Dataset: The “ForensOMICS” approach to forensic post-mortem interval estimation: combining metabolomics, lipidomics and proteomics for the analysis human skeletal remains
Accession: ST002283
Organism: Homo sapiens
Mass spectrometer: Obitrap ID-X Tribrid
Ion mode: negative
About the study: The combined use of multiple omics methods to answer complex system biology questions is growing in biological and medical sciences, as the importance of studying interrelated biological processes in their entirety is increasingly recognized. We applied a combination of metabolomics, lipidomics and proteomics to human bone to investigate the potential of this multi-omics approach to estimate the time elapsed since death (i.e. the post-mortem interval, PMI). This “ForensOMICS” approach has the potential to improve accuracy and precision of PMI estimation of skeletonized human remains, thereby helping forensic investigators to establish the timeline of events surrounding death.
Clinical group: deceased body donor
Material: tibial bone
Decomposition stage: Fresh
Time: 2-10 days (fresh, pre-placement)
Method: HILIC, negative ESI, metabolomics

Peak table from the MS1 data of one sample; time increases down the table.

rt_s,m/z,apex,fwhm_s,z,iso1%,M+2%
170,615.409,5.2e4,6,-,-,-
170,793.507,5.2e4,6,-,-,-
170,891.577,5.0e4,10,1,81,-
170,629.422,4.9e4,8,-,-,-
170,531.350,4.9e4,3,-,-,-
170,812.558,4.9e4,15,-,-,-
170,519.388,4.8e4,2,-,-,-
170,715.532,4.8e4,10,-,-,-
170,740.536,4.5e4,15,-,-,-
170,374.130,4.4e4,3,-,-,-
170,768.530,4.3e4,7,-,-,-
170,852.626,3.9e4,7,-,-,-
170,556.384,3.9e4,7,-,-,-
170,913.659,3.8e4,6,-,-,-
170,483.367,3.8e4,3,-,-,-
170,544.384,1.7e5,6,-,-,-
170,852.588,1.7e5,9,-,-,-
170,499.362,1.1e5,6,-,-,-
170,877.601,9.7e4,11,-,-,-
170,869.595,9.5e4,10,1,62,61
170,471.379,9.5e4,5,-,-,-
170,862.609,9.5e4,13,-,-,-
170,1053.702,8.4e4,10,-,-,-
170,536.197,8.3e4,14,-,-,-
170,763.573,7.7e4,13,1,55,-
170,843.580,7.5e4,11,-,-,-
170,1009.673,7.4e4,5,1,59,-
170,907.606,7.0e4,9,-,-,-
170,841.563,6.4e4,8,1,78,-
170,1022.718,6.3e4,11,-,-,-
170,377.243,6.0e4,8,-,-,-
170,655.439,5.6e4,10,-,-,-
170,705.455,5.1e4,14,-,-,-
170,727.461,4.7e4,7,-,-,-
170,529.336,4.4e4,5,-,-,-
170,1015.667,4.0e4,8,-,-,-
171,1051.687,7.8e4,12,-,-,-
171,881.631,7.6e4,12,-,-,-
171,805.543,7.4e4,13,1,62,-
171,721.449,6.5e4,9,-,-,-
171,557.367,6.4e4,9,-,-,-
171,896.571,5.3e4,10,-,-,-
171,548.295,5.0e4,5,-,-,-
171,783.485,4.9e4,17,-,-,-
171,565.445,4.5e4,14,-,-,-
171,785.500,4.1e4,16,-,-,-
171,669.457,3.9e4,5,-,-,-
171,657.455,1.6e5,10,-,-,-
171,826.573,1.6e5,9,-,-,-
171,848.593,1.0e5,33,-,-,-
171,1005.684,9.9e4,7,-,-,-
171,863.585,9.1e4,32,-,-,-
171,743.492,9.0e4,10,-,-,-
171,850.570,8.4e4,7,-,-,-
171,397.087,7.4e4,8,-,-,-
171,738.521,6.7e4,22,-,-,-
171,947.565,5.7e4,7,-,-,-
171,572.343,5.5e4,11,-,-,-
171,543.351,4.3e4,7,-,-,-
171,803.528,4.1e4,5,-,-,-
171,766.476,4.1e4,10,-,-,-
171,922.587,3.8e4,6,-,-,-
172,481.329,2.1e5,10,1,36,-
172,833.575,2.1e5,12,1,52,-
172,466.301,2.1e5,10,1,36,-
172,569.335,2.0e5,11,-,-,-
172,669.492,1.9e5,9,1,38,-
172,713.515,1.7e5,14,-,-,-
172,727.607,1.7e5,5,1,62,-
172,717.469,1.6e5,10,1,65,-
172,379.278,1.6e5,10,-,-,-
172,691.534,1.6e5,6,-,-,-
172,697.447,1.2e5,11,-,-,-
172,511.174,1.2e5,13,1,43,-
172,618.384,1.1e5,11,-,-,-
172,660.398,1.1e5,13,-,-,-
172,527.288,1.1e5,9,-,-,-
172,590.279,1.1e5,5,1,27,-
172,859.589,1.1e5,10,1,64,-
172,739.533,9.8e4,15,-,-,-
172,580.384,9.6e4,7,-,-,-
172,849.568,9.5e4,9,-,-,-
172,537.320,8.9e4,8,-,-,-
172,741.475,8.8e4,10,-,-,-
172,1052.690,8.8e4,13,-,-,-
172,545.367,7.6e4,9,-,-,-
172,895.648,7.6e4,14,1,66,-
172,883.649,7.6e4,4,-,-,-
172,467.372,7.2e4,4,-,-,-
172,404.290,7.1e4,9,-,-,-
172,591.365,7.1e4,8,-,-,-
172,819.559,6.8e4,18,1,69,-
172,868.581,6.6e4,6,-,-,-
172,706.495,6.5e4,9,-,-,-
172,647.427,6.4e4,5,-,-,-
172,725.518,6.4e4,10,-,-,-
172,753.548,6.1e4,9,-,-,-
172,739.498,6.1e4,7,-,-,-
172,687.425,6.1e4,13,-,-,-
172,844.585,6.0e4,13,-,-,-
172,739.460,5.9e4,11,-,-,-
172,993.682,5.7e4,9,-,-,-
172,1034.680,5.5e4,13,-,-,-
172,690.441,5.2e4,10,-,-,-
172,973.580,5.2e4,6,1,85,-
172,874.584,5.2e4,3,-,-,-
172,1003.668,5.2e4,5,-,-,-
172,671.471,5.1e4,6,-,-,-
172,384.873,4.9e4,6,-,-,-
172,545.387,4.7e4,6,-,-,-
172,463.325,4.5e4,9,-,-,-
172,890.603,4.5e4,15,-,-,-
172,663.421,4.4e4,3,-,-,-
172,686.427,4.4e4,8,-,-,-
172,614.426,4.2e4,3,-,-,-
172,779.490,3.9e4,12,-,-,-
172,925.659,3.8e4,8,-,-,-
172,791.493,3.7e4,4,-,-,-
173,693.492,2.1e5,27,-,-,-
173,905.594,2.1e5,8,1,72,-
173,477.321,1.6e5,7,1,30,-
173,881.593,9.6e4,11,-,-,-
173,1038.712,8.1e4,11,-,-,-
173,617.381,7.9e4,10,-,-,-
173,867.579,7.4e4,11,-,-,-
173,411.268,6.1e4,10,-,-,-
173,1025.667,5.8e4,7,-,-,-
173,882.634,5.7e4,13,-,-,-
173,873.573,5.2e4,5,-,-,-
173,722.450,4.6e4,14,-,-,-
173,534.354,4.5e4,3,-,-,-
173,723.465,1.1e5,10,-,-,-
173,390.890,7.3e4,11,-,-,-
173,583.213,4.6e4,13,-,-,-
173,547.179,4.0e4,5,-,-,-
174,655.472,1.1e5,11,-,-,-
174,671.429,7.7e4,13,1,57,-
174,1033.678,7.7e4,9,-,-,-
174,379.178,6.1e4,5,-,-,-
174,745.492,5.8e4,5,1,49,-
174,900.602,5.3e4,6,-,-,-
174,1012.689,4.1e4,5,-,-,-
174,570.399,2.2e5,6,1,36,-
174,742.474,1.2e5,10,-,-,-
174,705.493,1.2e5,14,-,-,-
174,715.454,1.0e5,10,-,-,-
174,644.400,9.2e4,9,-,-,-
174,719.472,7.6e4,11,-,-,-
174,767.491,7.4e4,10,-,-,-
174,714.442,7.3e4,8,-,-,-
174,1104.969,5.1e4,4,-,-,-
174,895.569,4.7e4,10,-,-,-
174,885.590,4.6e4,7,-,-,-
174,884.573,4.0e4,5,-,-,-
174,770.508,3.8e4,13,-,-,-
175,673.445,1.7e5,10,1,61,-
175,689.437,9.5e4,9,-,-,-
175,784.563,6.7e4,8,-,-,-
175,713.440,6.3e4,9,-,-,-
175,784.485,5.3e4,13,-,-,-
175,758.469,5.2e4,11,-,-,-
175,747.465,5.2e4,9,-,-,-
175,903.578,4.9e4,12,1,71,-
175,438.287,4.9e4,13,-,-,-
175,439.353,4.8e4,13,-,-,-
175,656.440,4.5e4,12,-,-,-
175,691.450,4.2e4,3,-,-,-
175,878.563,4.2e4,11,-,-,-
175,755.449,4.1e4,7,-,-,-
175,1050.673,4.0e4,6,-,-,-
175,366.086,3.8e4,26,-,-,-
175,615.166,3.7e4,6,-,-,-
175,360.266,1.8e5,5,1,34,39
175,847.590,1.7e5,33,-,-,-
175,716.457,1.5e5,9,-,-,-
175,744.490,1.4e5,10,-,-,-
175,587.389,1.1e5,4,1,24,-
175,724.463,8.9e4,28,-,-,-
175,740.459,6.0e4,15,-,-,-
175,749.518,5.9e4,14,1,62,-
175,586.358,5.4e4,14,-,-,-
175,509.328,5.3e4,3,-,-,-
175,387.285,5.2e4,5,-,-,-
175,541.372,5.2e4,14,-,-,-
175,549.354,5.2e4,9,-,-,-
175,756.452,4.4e4,6,-,-,-
175,526.865,3.6e4,23,-,-,-
176,698.447,1.1e5,17,-,-,-
176,602.389,9.2e4,11,-,-,-
176,477.357,9.1e4,6,1,39,-
176,799.464,6.3e4,5,1,81,-
176,588.372,4.0e4,5,-,-,-
177,571.382,5.3e4,6,-,-,-
177,682.495,5.9e4,8,-,-,-
178,387.201,6.8e4,5,-,-,-
178,577.445,1.2e5,6,1,36,-
178,825.479,9.3e4,8,1,59,-
178,576.373,8.1e4,9,-,-,-
178,823.464,5.4e4,11,-,-,-
179,645.128,8.5e4,6,1,56,60
179,441.357,4.0e4,8,-,-,-
180,559.383,1.1e5,12,1,36,-
180,552.365,5.8e4,7,1,56,-
180,797.448,5.3e4,8,-,-,-
180,672.147,4.9e4,5,1,63,-
181,585.398,1.7e5,12,1,38,-
181,467.336,4.1e4,5,-,-,-
182,537.378,1.4e5,8,1,33,-
182,582.375,5.2e4,6,-,-,-
182,575.370,5.1e4,11,-,-,-
183,600.374,8.1e4,24,1,33,-
183,611.413,5.2e4,15,-,-,-
183,587.413,4.0e4,7,-,-,-
184,792.568,1.6e5,12,-,-,-
184,583.382,7.7e4,7,-,-,-
184,673.487,5.8e4,10,-,-,-
184,801.549,4.3e4,10,-,-,-
184,367.085,4.0e4,19,-,-,-
184,821.449,3.9e4,16,1,83,-
184,553.409,7.2e4,8,1,39,-
185,416.282,9.3e4,28,-,-,-
185,368.290,5.0e4,7,-,-,-
185,837.569,4.7e4,13,-,-,-
185,375.273,4.5e4,7,-,-,-
186,763.533,1.1e5,16,-,-,-
186,391.260,9.9e4,10,-,-,-
186,609.398,9.2e4,7,1,37,-
186,626.389,6.8e4,7,-,-,-
186,719.562,6.4e4,4,1,56,-
186,693.546,5.3e4,3,-,-,-
186,723.376,4.4e4,5,1,50,-
186,369.172,4.0e4,4,-,-,-
186,865.638,1.1e5,7,1,47,-
186,580.395,4.4e4,5,-,-,-
186,761.518,4.3e4,21,1,76,-
187,805.173,6.2e4,7,1,73,65
187,369.084,6.1e4,24,-,-,-
188,401.289,1.2e5,6,-,-,-
188,967.567,4.3e4,6,1,76,56
188,452.373,3.9e4,6,-,-,-
189,655.420,6.3e4,6,-,-,-
189,719.508,6.1e4,9,-,-,-
189,517.373,5.2e4,6,-,-,-
189,533.364,4.4e4,12,-,-,-
189,971.694,4.2e4,5,-,-,-
189,599.414,3.8e4,13,-,-,-
189,369.299,2.0e5,5,1,25,-
189,873.606,1.4e5,18,1,67,-
189,789.549,1.3e5,20,1,49,-
189,781.580,1.0e5,23,1,57,-
189,772.374,6.6e4,23,-,-,-
189,773.376,5.3e4,14,-,-,-
189,699.502,5.0e4,8,-,-,-
189,939.637,4.5e4,6,-,-,-
189,493.334,4.3e4,6,-,-,-
189,769.507,4.2e4,24,-,-,-
189,700.504,3.8e4,6,-,-,-
190,881.171,5.7e4,6,1,78,84
190,856.612,6.9e4,7,-,-,-
192,385.294,7.0e4,6,-,-,-
192,560.381,3.7e4,9,-,-,-
192,543.388,1.1e5,7,1,32,-
193,650.866,3.9e4,21,-,-,-
193,831.596,1.8e5,45,-,-,-
193,445.258,9.9e4,21,-,-,-
193,815.564,9.0e4,13,1,54,-
193,537.320,7.6e4,8,-,-,-
193,882.630,5.6e4,9,1,63,-
193,828.589,4.4e4,8,-,-,-
193,697.408,4.2e4,24,-,-,-
194,997.713,7.3e4,14,1,64,-
194,745.520,6.4e4,18,-,-,-
194,730.328,5.3e4,17,-,-,-
194,756.526,4.5e4,16,-,-,-
194,412.121,4.3e4,21,-,-,-
194,726.385,4.2e4,26,-,-,-
194,517.298,3.8e4,22,-,-,-
194,567.461,3.7e4,29,-,-,-
194,559.344,9.0e4,21,1,42,-
194,530.368,7.0e4,26,-,-,-
194,579.424,4.6e4,5,-,-,-
194,511.362,3.8e4,17,-,-,-
194,481.351,3.6e4,5,-,-,-
196,853.654,5.4e4,5,1,59,-
196,523.362,9.2e4,9,-,-,-
196,442.352,6.7e4,6,1,35,-
196,465.357,4.5e4,12,-,-,-
196,706.433,4.1e4,4,-,-,-
196,540.353,3.9e4,7,-,-,-
197,513.334,5.2e4,8,-,-,-
197,677.431,4.7e4,5,1,54,-
197,830.582,3.7e4,7,-,-,-
198,507.349,4.9e4,5,-,-,-
198,477.357,3.8e4,6,-,-,-
199,593.476,1.2e5,12,1,40,-
199,723.502,5.3e4,14,-,-,-
200,801.480,2.3e5,6,1,58,24
200,726.515,8.1e4,4,-,-,-
200,799.464,5.7e4,6,1,53,-
200,841.473,5.0e4,6,1,43,-
200,914.620,4.6e4,9,-,-,-
200,887.611,4.6e4,6,1,77,-
200,888.603,4.5e4,4,-,-,-
200,565.392,6.4e4,2,-,-,-
200,663.445,4.2e4,14,-,-,-
201,720.488,1.6e5,9,1,63,29
201,746.504,1.4e5,10,1,48,-
201,963.674,9.6e4,16,-,-,-
201,716.456,8.8e4,9,-,-,-
201,673.443,8.0e4,6,-,-,-
201,913.619,6.4e4,6,-,-,-
201,1028.685,6.2e4,7,-,-,-
201,1026.673,5.8e4,10,-,-,-
201,754.511,4.6e4,27,-,-,-
201,689.437,4.4e4,9,-,-,-
201,813.605,4.4e4,6,-,-,-
201,985.667,4.3e4,11,-,-,-
201,730.573,3.8e4,6,-,-,-
201,655.438,3.7e4,8,-,-,-
201,841.599,3.6e4,13,-,-,-
202,719.481,2.1e5,7,-,-,-
202,861.606,1.7e5,16,-,-,-
202,807.559,1.4e5,11,-,-,-
202,707.507,1.1e5,18,1,53,-
202,520.908,9.6e4,161,-,-,-
202,1010.677,8.8e4,12,-,-,-
202,897.626,8.7e4,3,1,62,-
202,439.352,8.4e4,10,-,-,-
202,509.350,8.1e4,8,-,-,-
202,751.496,6.9e4,6,-,-,-
202,778.553,6.1e4,15,-,-,-
202,606.322,5.6e4,9,-,-,-
202,797.501,5.4e4,5,-,-,-
202,695.470,5.3e4,9,1,58,-
202,676.390,5.0e4,19,-,-,-
202,929.612,4.8e4,11,1,69,65
202,966.694,4.0e4,15,-,-,-
202,596.391,3.8e4,4,-,-,-
202,771.481,3.7e4,16,-,-,-
203,544.311,2.0e5,8,1,37,-
203,763.643,2.0e5,4,1,74,-
203,718.472,2.0e5,10,-,-,-
203,691.452,1.7e5,8,-,-,-
203,725.480,1.6e5,12,-,-,-
203,765.549,1.5e5,23,-,-,-
203,1021.713,1.5e5,10,-,-,-
203,1037.708,1.4e5,18,-,-,-
203,806.584,1.3e5,33,-,-,-
203,381.193,1.3e5,5,-,-,-
203,439.282,1.2e5,6,-,-,-
203,772.483,1.1e5,13,1,53,-
203,468.313,1.0e5,5,-,-,-
203,735.502,8.9e4,13,1,54,-
203,592.295,8.6e4,6,1,44,-
203,1012.691,8.6e4,13,-,-,-
203,482.382,8.5e4,7,-,-,-
203,447.346,8.4e4,6,-,-,-
203,466.301,8.0e4,9,-,-,-
203,729.623,8.0e4,5,1,60,-
203,881.594,7.9e4,21,-,-,-
203,422.111,7.5e4,7,-,-,-
203,882.596,7.4e4,17,-,-,-
203,925.768,7.3e4,5,1,65,-
203,911.604,7.3e4,9,-,-,-
203,912.605,6.8e4,10,-,-,-
203,411.269,6.7e4,6,-,-,-
203,693.465,6.4e4,8,-,-,-
203,733.488,5.9e4,14,1,64,-
203,561.299,5.7e4,10,-,-,-
203,431.191,5.7e4,8,-,-,-
203,482.353,5.5e4,6,-,-,-
203,692.537,5.0e4,11,-,-,-
203,591.355,4.7e4,6,-,-,-
203,549.195,4.6e4,8,-,-,-
203,1007.738,4.5e4,9,-,-,-
203,404.289,4.1e4,6,-,-,-
203,844.594,4.0e4,14,-,-,-
203,927.599,4.0e4,24,-,-,-
203,397.087,3.9e4,6,-,-,-
203,755.491,1.9e5,9,1,47,-
203,699.461,1.8e5,8,1,61,-
203,458.877,6.4e4,12,-,-,-
203,740.603,5.7e4,5,-,-,-
203,659.465,5.5e4,17,-,-,-
203,619.387,5.3e4,8,-,-,-
203,928.600,4.9e4,4,-,-,-
203,461.362,4.4e4,5,-,-,-
203,753.476,4.2e4,12,-,-,-
203,898.588,3.7e4,24,-,-,-
204,715.453,9.3e4,9,-,-,-
204,617.182,5.8e4,8,-,-,-
204,885.585,5.4e4,10,-,-,-
204,853.562,5.3e4,12,-,-,-
204,508.348,2.1e5,9,-,-,-
204,742.473,1.1e5,11,-,-,-
204,1035.693,1.0e5,16,1,81,-
204,483.327,9.2e4,8,-,-,-
204,380.270,8.7e4,9,-,-,-
204,558.363,8.7e4,9,-,-,-
204,519.352,8.0e4,6,-,-,-
